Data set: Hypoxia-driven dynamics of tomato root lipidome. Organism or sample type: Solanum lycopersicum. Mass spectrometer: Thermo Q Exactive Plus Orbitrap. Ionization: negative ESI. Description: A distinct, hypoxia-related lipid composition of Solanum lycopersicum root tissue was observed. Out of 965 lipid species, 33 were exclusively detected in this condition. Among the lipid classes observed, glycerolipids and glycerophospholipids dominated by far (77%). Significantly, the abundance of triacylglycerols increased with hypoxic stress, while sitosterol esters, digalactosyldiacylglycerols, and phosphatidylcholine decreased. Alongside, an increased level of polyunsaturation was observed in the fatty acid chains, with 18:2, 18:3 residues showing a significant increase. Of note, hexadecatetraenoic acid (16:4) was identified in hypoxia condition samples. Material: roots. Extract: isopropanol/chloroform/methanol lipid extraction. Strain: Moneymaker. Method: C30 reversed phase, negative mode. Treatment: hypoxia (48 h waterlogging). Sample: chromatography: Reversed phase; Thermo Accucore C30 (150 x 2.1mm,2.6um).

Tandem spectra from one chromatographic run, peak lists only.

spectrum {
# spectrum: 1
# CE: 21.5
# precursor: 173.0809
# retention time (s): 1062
m/z 59.012 (I=4)
m/z 70.995 (I=13)
m/z 99.924 (I=10)
m/z 100.932 (I=4)
m/z 111.080 (I=59)
m/z 112.084 (I=3)
m/z 115.919 (I=9)
m/z 116.927 (I=16)
m/z 129.054 (I=4)
m/z 129.091 (I=4)
m/z 129.878 (I=17)
m/z 131.890 (I=2)
m/z 156.894 (I=2)
m/z 173.081 (I=100)
}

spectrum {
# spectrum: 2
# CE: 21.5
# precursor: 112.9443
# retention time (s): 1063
m/z 68.994 (I=100)
}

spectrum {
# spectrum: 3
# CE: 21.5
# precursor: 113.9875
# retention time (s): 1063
m/z 59.049 (I=4)
m/z 68.994 (I=100)
m/z 69.998 (I=81)
m/z 97.930 (I=18)
m/z 113.988 (I=18)
}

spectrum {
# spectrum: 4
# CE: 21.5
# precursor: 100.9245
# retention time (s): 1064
m/z 99.924 (I=32)
m/z 100.897 (I=1)
m/z 100.925 (I=36)
m/z 100.932 (I=100)
m/z 100.964 (I=1)
}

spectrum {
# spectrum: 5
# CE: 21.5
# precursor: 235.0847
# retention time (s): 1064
m/z 90.932 (I=73)
m/z 103.919 (I=32)
m/z 128.984 (I=31)
m/z 139.876 (I=20)
m/z 145.016 (I=100)
m/z 146.959 (I=55)
m/z 156.163 (I=20)
m/z 159.884 (I=32)
m/z 173.011 (I=29)
m/z 178.040 (I=24)
m/z 202.940 (I=62)
m/z 233.246 (I=21)
}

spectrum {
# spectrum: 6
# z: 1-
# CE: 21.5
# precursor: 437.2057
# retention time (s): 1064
m/z 68.994 (I=11)
m/z 112.984 (I=100)
m/z 153.832 (I=4)
m/z 222.115 (I=5)
m/z 325.978 (I=4)
}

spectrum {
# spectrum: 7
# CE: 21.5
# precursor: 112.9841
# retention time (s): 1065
m/z 68.994 (I=100)
m/z 70.020 (I=2)
m/z 112.984 (I=10)
}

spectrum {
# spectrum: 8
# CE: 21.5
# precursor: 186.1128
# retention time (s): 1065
m/z 125.096 (I=69)
m/z 127.888 (I=3)
m/z 136.893 (I=2)
m/z 139.888 (I=5)
m/z 142.897 (I=13)
m/z 143.071 (I=2)
m/z 158.892 (I=22)
m/z 186.113 (I=100)
}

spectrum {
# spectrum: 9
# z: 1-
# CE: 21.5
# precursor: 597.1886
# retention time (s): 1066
m/z 100.932 (I=13)
m/z 112.984 (I=11)
m/z 115.919 (I=37)
m/z 158.974 (I=100)
m/z 231.792 (I=4)
m/z 239.301 (I=4)
m/z 345.955 (I=5)
m/z 552.887 (I=3)
}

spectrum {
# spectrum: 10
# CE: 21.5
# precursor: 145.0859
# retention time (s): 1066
m/z 83.049 (I=3)
m/z 99.080 (I=3)
m/z 99.924 (I=6)
m/z 100.932 (I=63)
m/z 101.060 (I=5)
m/z 101.932 (I=8)
m/z 115.919 (I=100)
m/z 116.919 (I=11)
m/z 116.927 (I=5)
m/z 145.086 (I=4)
}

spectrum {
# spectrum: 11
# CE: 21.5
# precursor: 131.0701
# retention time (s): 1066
m/z 71.099 (I=34)
m/z 85.064 (I=17)
m/z 87.044 (I=46)
m/z 98.937 (I=7)
m/z 99.924 (I=45)
m/z 113.023 (I=8)
m/z 113.925 (I=100)
m/z 114.963 (I=7)
m/z 131.070 (I=44)
}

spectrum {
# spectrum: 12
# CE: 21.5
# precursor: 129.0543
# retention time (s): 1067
m/z 85.028 (I=100)
m/z 99.924 (I=81)
m/z 101.023 (I=48)
m/z 129.054 (I=40)
}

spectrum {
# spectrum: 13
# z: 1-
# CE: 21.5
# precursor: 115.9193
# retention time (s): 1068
m/z 70.447 (I=1)
m/z 99.924 (I=11)
m/z 115.919 (I=100)
}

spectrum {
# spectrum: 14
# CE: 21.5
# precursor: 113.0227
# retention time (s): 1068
m/z 68.994 (I=100)
}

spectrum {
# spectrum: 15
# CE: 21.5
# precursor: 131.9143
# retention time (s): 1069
m/z 99.924 (I=8)
m/z 100.932 (I=6)
m/z 115.919 (I=100)
}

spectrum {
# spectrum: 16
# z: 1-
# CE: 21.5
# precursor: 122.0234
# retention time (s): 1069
m/z 51.803 (I=5)
m/z 66.766 (I=5)
m/z 68.425 (I=5)
m/z 70.606 (I=11)
m/z 70.610 (I=28)
m/z 85.328 (I=5)
m/z 87.613 (I=5)
m/z 94.028 (I=45)
m/z 122.023 (I=100)
}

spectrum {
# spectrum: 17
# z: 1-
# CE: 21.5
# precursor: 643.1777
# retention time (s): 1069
m/z 52.966 (I=4)
m/z 82.113 (I=4)
m/z 100.932 (I=18)
m/z 115.919 (I=38)
m/z 158.974 (I=100)
m/z 160.984 (I=4)
m/z 375.410 (I=4)
m/z 376.285 (I=4)
m/z 450.074 (I=4)
m/z 488.373 (I=4)
}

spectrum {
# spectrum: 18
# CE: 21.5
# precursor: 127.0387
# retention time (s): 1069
m/z 83.049 (I=100)
m/z 89.031 (I=25)
m/z 127.038 (I=37)
}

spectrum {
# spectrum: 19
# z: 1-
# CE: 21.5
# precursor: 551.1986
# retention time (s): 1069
m/z 50.050 (I=3)
m/z 51.926 (I=3)
m/z 68.994 (I=12)
m/z 112.984 (I=100)
m/z 440.652 (I=4)
}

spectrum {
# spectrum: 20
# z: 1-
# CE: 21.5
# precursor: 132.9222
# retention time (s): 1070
m/z 100.932 (I=8)
m/z 115.919 (I=100)
m/z 116.919 (I=5)
m/z 132.922 (I=21)
}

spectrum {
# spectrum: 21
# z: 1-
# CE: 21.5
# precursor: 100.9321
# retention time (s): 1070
m/z 99.924 (I=33)
m/z 100.899 (I=1)
m/z 100.925 (I=30)
m/z 100.932 (I=100)
m/z 101.023 (I=1)
}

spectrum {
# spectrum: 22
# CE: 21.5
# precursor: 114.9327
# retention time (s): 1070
m/z 68.994 (I=25)
m/z 71.049 (I=2)
m/z 97.930 (I=10)
m/z 99.924 (I=65)
m/z 114.933 (I=100)
}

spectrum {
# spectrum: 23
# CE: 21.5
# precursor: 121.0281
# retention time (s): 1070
m/z 54.962 (I=2)
m/z 70.898 (I=15)
m/z 94.028 (I=6)
m/z 121.028 (I=100)
}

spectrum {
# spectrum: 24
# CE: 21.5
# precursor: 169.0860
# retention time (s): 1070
m/z 57.914 (I=3)
m/z 69.033 (I=3)
m/z 71.049 (I=7)
m/z 97.064 (I=4)
m/z 123.081 (I=4)
m/z 125.059 (I=10)
m/z 125.096 (I=100)
m/z 126.099 (I=4)
m/z 129.957 (I=3)
m/z 141.091 (I=4)
m/z 169.086 (I=51)
}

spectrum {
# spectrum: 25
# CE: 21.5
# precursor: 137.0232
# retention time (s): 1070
m/z 93.033 (I=100)
m/z 103.069 (I=13)
m/z 117.073 (I=12)
m/z 137.023 (I=96)
}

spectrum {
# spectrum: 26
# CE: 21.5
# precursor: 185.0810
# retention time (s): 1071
m/z 97.065 (I=8)
m/z 116.927 (I=6)
m/z 123.080 (I=10)
m/z 125.096 (I=16)
m/z 127.888 (I=6)
m/z 136.861 (I=5)
m/z 138.889 (I=9)
m/z 139.888 (I=7)
m/z 140.899 (I=76)
m/z 141.091 (I=82)
m/z 141.903 (I=6)
m/z 156.894 (I=100)
m/z 185.081 (I=49)
}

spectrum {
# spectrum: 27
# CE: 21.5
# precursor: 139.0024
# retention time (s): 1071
m/z 71.028 (I=100)
m/z 96.959 (I=33)
m/z 111.007 (I=56)
m/z 139.003 (I=70)
}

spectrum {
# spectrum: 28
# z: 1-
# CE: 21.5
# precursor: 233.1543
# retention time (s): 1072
m/z 83.049 (I=1)
m/z 97.065 (I=1)
m/z 159.065 (I=2)
m/z 159.988 (I=1)
m/z 180.100 (I=1)
m/z 188.942 (I=1)
m/z 200.939 (I=1)
m/z 201.939 (I=1)
m/z 233.154 (I=100)
}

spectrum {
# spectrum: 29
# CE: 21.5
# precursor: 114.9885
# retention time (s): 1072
m/z 68.994 (I=22)
m/z 97.930 (I=12)
m/z 99.924 (I=100)
m/z 114.988 (I=2)
}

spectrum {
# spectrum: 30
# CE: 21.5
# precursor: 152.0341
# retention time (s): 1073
m/z 81.021 (I=6)
m/z 91.930 (I=16)
m/z 108.044 (I=6)
m/z 108.987 (I=11)
m/z 109.028 (I=6)
m/z 152.034 (I=100)
}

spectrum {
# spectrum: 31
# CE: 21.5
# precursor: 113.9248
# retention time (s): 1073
m/z 57.033 (I=3)
m/z 59.049 (I=2)
m/z 68.994 (I=66)
m/z 69.998 (I=54)
m/z 97.930 (I=11)
m/z 113.925 (I=100)
}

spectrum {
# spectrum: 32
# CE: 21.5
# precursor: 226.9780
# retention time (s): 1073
m/z 68.994 (I=7)
m/z 112.984 (I=100)
m/z 115.919 (I=2)
m/z 158.974 (I=3)
}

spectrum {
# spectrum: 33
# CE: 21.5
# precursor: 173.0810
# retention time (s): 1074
m/z 59.012 (I=6)
m/z 67.070 (I=2)
m/z 99.924 (I=13)
m/z 100.932 (I=5)
m/z 111.080 (I=59)
m/z 112.083 (I=2)
m/z 115.919 (I=10)
m/z 116.920 (I=2)
m/z 116.927 (I=14)
m/z 129.091 (I=5)
m/z 129.878 (I=16)
m/z 129.935 (I=4)
m/z 173.081 (I=100)
}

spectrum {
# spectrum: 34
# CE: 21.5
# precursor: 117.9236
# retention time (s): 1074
m/z 99.924 (I=61)
m/z 100.924 (I=10)
m/z 101.923 (I=3)
m/z 117.927 (I=100)
}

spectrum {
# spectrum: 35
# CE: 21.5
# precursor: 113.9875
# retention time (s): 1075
m/z 57.033 (I=2)
m/z 68.994 (I=100)
m/z 69.998 (I=76)
m/z 97.930 (I=18)
m/z 113.988 (I=16)
}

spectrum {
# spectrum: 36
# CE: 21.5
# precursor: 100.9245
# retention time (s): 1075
m/z 99.924 (I=35)
m/z 100.902 (I=1)
m/z 100.925 (I=36)
m/z 100.932 (I=100)
m/z 100.966 (I=1)
}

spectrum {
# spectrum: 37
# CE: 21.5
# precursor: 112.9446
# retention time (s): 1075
m/z 68.994 (I=100)
}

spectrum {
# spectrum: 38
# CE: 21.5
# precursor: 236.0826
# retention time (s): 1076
m/z 91.930 (I=32)
m/z 103.919 (I=36)
m/z 112.977 (I=10)
m/z 112.984 (I=12)
m/z 135.993 (I=10)
m/z 145.929 (I=17)
m/z 174.009 (I=27)
m/z 176.024 (I=75)
m/z 178.040 (I=100)
m/z 190.927 (I=17)
m/z 203.940 (I=19)
m/z 204.939 (I=23)
m/z 228.935 (I=10)
m/z 236.084 (I=24)
}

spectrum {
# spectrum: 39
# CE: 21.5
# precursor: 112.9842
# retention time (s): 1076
m/z 68.994 (I=100)
m/z 70.019 (I=2)
m/z 112.984 (I=10)
}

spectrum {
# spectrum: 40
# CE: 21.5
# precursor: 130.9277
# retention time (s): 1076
m/z 69.007 (I=30)
m/z 69.011 (I=100)
m/z 85.064 (I=19)
m/z 87.044 (I=39)
m/z 99.924 (I=13)
m/z 113.023 (I=6)
m/z 113.925 (I=67)
m/z 130.928 (I=16)
}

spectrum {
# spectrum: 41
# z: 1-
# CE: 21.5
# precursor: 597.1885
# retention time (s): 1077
m/z 100.932 (I=16)
m/z 112.984 (I=14)
m/z 115.919 (I=43)
m/z 158.974 (I=100)
}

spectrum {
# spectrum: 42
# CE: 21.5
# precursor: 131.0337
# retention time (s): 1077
m/z 69.033 (I=8)
m/z 85.064 (I=21)
m/z 87.044 (I=73)
m/z 99.924 (I=36)
m/z 113.925 (I=100)
m/z 131.033 (I=33)
}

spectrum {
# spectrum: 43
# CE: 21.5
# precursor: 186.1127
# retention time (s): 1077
m/z 59.012 (I=3)
m/z 125.096 (I=63)
m/z 139.888 (I=5)
m/z 142.095 (I=2)
m/z 142.897 (I=13)
m/z 158.892 (I=21)
m/z 169.086 (I=3)
m/z 186.113 (I=100)
}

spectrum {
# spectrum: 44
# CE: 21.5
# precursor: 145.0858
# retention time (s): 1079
m/z 83.049 (I=4)
m/z 99.080 (I=2)
m/z 99.924 (I=6)
m/z 100.932 (I=38)
m/z 101.059 (I=5)
m/z 101.932 (I=4)
m/z 115.919 (I=100)
m/z 116.919 (I=10)
m/z 116.927 (I=4)
m/z 145.086 (I=3)
}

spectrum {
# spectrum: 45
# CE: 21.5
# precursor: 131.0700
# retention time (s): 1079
m/z 85.064 (I=17)
m/z 87.044 (I=55)
m/z 98.937 (I=7)
m/z 99.924 (I=31)
m/z 113.023 (I=10)
m/z 113.925 (I=100)
m/z 131.070 (I=45)
}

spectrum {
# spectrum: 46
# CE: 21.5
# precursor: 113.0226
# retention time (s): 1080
m/z 68.994 (I=100)
}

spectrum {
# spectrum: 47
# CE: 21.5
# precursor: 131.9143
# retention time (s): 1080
m/z 99.924 (I=7)
m/z 100.932 (I=6)
m/z 115.919 (I=100)
}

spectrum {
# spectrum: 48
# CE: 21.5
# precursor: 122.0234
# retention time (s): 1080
m/z 53.569 (I=5)
m/z 62.197 (I=4)
m/z 69.718 (I=60)
m/z 94.028 (I=41)
m/z 97.268 (I=5)
m/z 122.023 (I=100)
}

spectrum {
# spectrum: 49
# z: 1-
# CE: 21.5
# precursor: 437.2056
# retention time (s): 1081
m/z 68.994 (I=11)
m/z 101.906 (I=3)
m/z 112.984 (I=100)
m/z 117.949 (I=4)
m/z 156.905 (I=3)
m/z 219.127 (I=8)
m/z 219.145 (I=5)
m/z 219.792 (I=4)
m/z 305.237 (I=4)
m/z 365.193 (I=4)
}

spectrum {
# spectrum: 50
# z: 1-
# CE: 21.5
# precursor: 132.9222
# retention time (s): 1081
m/z 100.932 (I=8)
m/z 115.919 (I=100)
m/z 116.919 (I=4)
m/z 132.922 (I=18)
}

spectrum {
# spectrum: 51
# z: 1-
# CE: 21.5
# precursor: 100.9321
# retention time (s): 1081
m/z 56.957 (I=1)
m/z 100.932 (I=100)
}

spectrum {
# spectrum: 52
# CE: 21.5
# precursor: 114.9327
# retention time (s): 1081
m/z 68.994 (I=22)
m/z 97.930 (I=14)
m/z 99.924 (I=69)
m/z 114.933 (I=100)
}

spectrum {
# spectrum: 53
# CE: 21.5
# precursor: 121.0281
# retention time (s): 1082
m/z 94.028 (I=6)
m/z 121.028 (I=100)
}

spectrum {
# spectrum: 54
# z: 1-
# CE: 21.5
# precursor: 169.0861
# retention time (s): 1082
m/z 69.066 (I=69)
m/z 71.012 (I=3)
m/z 71.049 (I=7)
m/z 97.065 (I=4)
m/z 123.079 (I=6)
m/z 125.060 (I=10)
m/z 125.096 (I=100)
m/z 141.091 (I=4)
m/z 169.086 (I=40)
}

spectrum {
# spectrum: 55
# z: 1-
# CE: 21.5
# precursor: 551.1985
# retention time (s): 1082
m/z 68.994 (I=7)
m/z 112.984 (I=100)
m/z 263.065 (I=2)
m/z 388.709 (I=2)
m/z 512.223 (I=2)
m/z 535.095 (I=2)
}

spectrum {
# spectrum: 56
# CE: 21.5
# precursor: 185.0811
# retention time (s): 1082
m/z 59.012 (I=3)
m/z 68.970 (I=100)
m/z 96.122 (I=3)
m/z 113.048 (I=4)
m/z 123.080 (I=5)
m/z 125.096 (I=14)
m/z 140.899 (I=39)
m/z 141.055 (I=4)
m/z 141.091 (I=49)
m/z 141.904 (I=4)
m/z 142.095 (I=3)
m/z 156.894 (I=61)
m/z 185.081 (I=38)
}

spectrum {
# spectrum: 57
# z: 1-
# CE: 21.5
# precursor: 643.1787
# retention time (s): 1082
m/z 70.945 (I=15)
m/z 70.950 (I=8)
m/z 100.932 (I=23)
m/z 115.919 (I=57)
m/z 133.884 (I=4)
m/z 158.974 (I=100)
m/z 262.236 (I=4)
m/z 550.311 (I=5)
}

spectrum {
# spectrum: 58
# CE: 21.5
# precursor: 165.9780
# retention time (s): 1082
m/z 71.029 (I=15)
m/z 134.155 (I=3)
m/z 165.978 (I=100)
}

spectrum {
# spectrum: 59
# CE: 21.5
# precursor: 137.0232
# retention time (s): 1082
m/z 61.887 (I=9)
m/z 93.033 (I=95)
m/z 137.023 (I=100)
}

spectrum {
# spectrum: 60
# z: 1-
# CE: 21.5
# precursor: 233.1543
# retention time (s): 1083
m/z 83.049 (I=1)
m/z 97.065 (I=1)
m/z 153.869 (I=1)
m/z 159.065 (I=3)
m/z 159.893 (I=1)
m/z 188.942 (I=1)
m/z 200.939 (I=3)
m/z 201.939 (I=2)
m/z 233.154 (I=100)
}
